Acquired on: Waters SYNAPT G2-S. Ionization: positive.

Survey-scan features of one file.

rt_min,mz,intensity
10.25,101.008,2.8e3
10.25,489.022,2.8e3
10.25,510.988,2.7e3
10.25,143.030,2.7e3
10.25,195.013,2.6e3
10.25,176.019,2.4e3
10.25,535.996,2.4e3
10.25,322.000,2.4e3
10.25,192.013,2.2e3
10.25,225.009,2.2e3
10.25,127.024,2.2e3
10.25,142.035,2.1e3
10.25,637.002,2.1e3
10.25,632.510,2.1e3
10.25,109.013,2.0e3
10.26,171.013,1.1e4
10.26,213.024,9.2e3
10.26,813.050,4.9e3
10.26,740.971,3.8e3
10.26,141.039,2.9e3
10.26,536.996,2.6e3
10.26,345.029,2.4e3
10.26,430.498,2.2e3
10.26,525.010,2.1e3
10.26,257.013,2.1e3
10.26,450.974,1.9e3
10.26,658.972,1.8e3
10.26,323.002,1.7e3
10.28,210.024,1.7e3
10.37,189.159,2.2e4
10.37,130.086,8.6e3
10.40,319.160,1.8e3
10.45,147.112,1.7e3
10.47,361.108,2.3e3
10.58,684.252,4.6e3
10.58,689.207,3.6e3
10.58,505.173,3.4e3
10.58,705.182,2.6e3
10.58,325.112,2.5e3
10.58,487.160,2.1e3
10.78,246.181,4.3e3
10.82,151.625,9.8e3
10.89,298.146,8.5e3
10.89,152.127,1.9e3
10.95,357.248,3.6e3
10.97,254.101,1.8e3
10.99,297.143,6.1e4
10.99,175.144,4.2e3
11.01,130.086,2.1e3
11.05,226.107,3.7e3
11.05,712.377,2.1e3
11.59,206.151,1.9e3
12.13,304.299,8.1e3
12.13,136.061,2.1e3
12.14,299.109,3.8e3
12.14,315.083,2.6e3
12.26,401.119,1.9e3
12.51,115.314,2.0e3
12.51,115.432,1.7e3
12.53,115.345,2.3e3
12.53,182.157,1.8e3
12.53,182.201,1.7e3
12.57,182.754,2.2e3
12.58,182.794,2.4e3
12.58,115.715,1.9e3
12.58,182.692,1.9e3
12.58,115.671,1.9e3
12.58,115.687,1.8e3
12.60,182.653,2.2e3
12.60,182.747,2.1e3
12.60,115.747,1.7e3
12.62,182.727,1.8e3
12.62,115.395,1.7e3
12.63,115.720,2.6e3
12.63,115.752,1.9e3
12.66,115.758,2.1e3
12.66,182.646,2.1e3
12.66,115.740,2.1e3
12.66,115.728,1.9e3
12.66,115.648,1.9e3
12.68,115.794,2.6e3
12.68,115.709,2.3e3
12.70,114.069,1.7e3
12.71,182.715,1.9e3
13.39,188.175,1.8e3
13.75,299.109,2.6e3
13.81,315.083,2.0e3
13.82,297.143,2.3e4
13.98,758.217,2.0e4
14.07,832.237,2.5e4
14.13,515.535,3.7e3
14.29,281.050,1.8e3
14.43,355.068,1.9e3
14.83,550.626,8.8e3
15.63,687.198,2.9e3
16.60,536.163,2.3e3
16.96,611.182,5.1e3
17.23,610.181,9.8e3
17.23,612.180,4.0e3
17.23,835.236,1.7e3
17.77,487.504,1.8e3
17.80,799.245,2.2e3
18.21,705.129,2.6e3
18.44,780.148,1.8e3
18.59,779.147,2.3e3
18.80,226.010,1.8e3
18.81,124.024,1.0e4
18.81,225.009,4.8e3
18.84,143.030,3.7e3
18.84,227.007,1.8e3
19.13,142.035,5.8e3
19.20,240.986,1.0e4
19.40,125.025,2.2e3
19.40,126.022,1.7e3
19.43,256.964,5.5e3
19.43,140.001,2.4e3
19.62,158.012,1.8e3
20.22,799.244,1.8e3
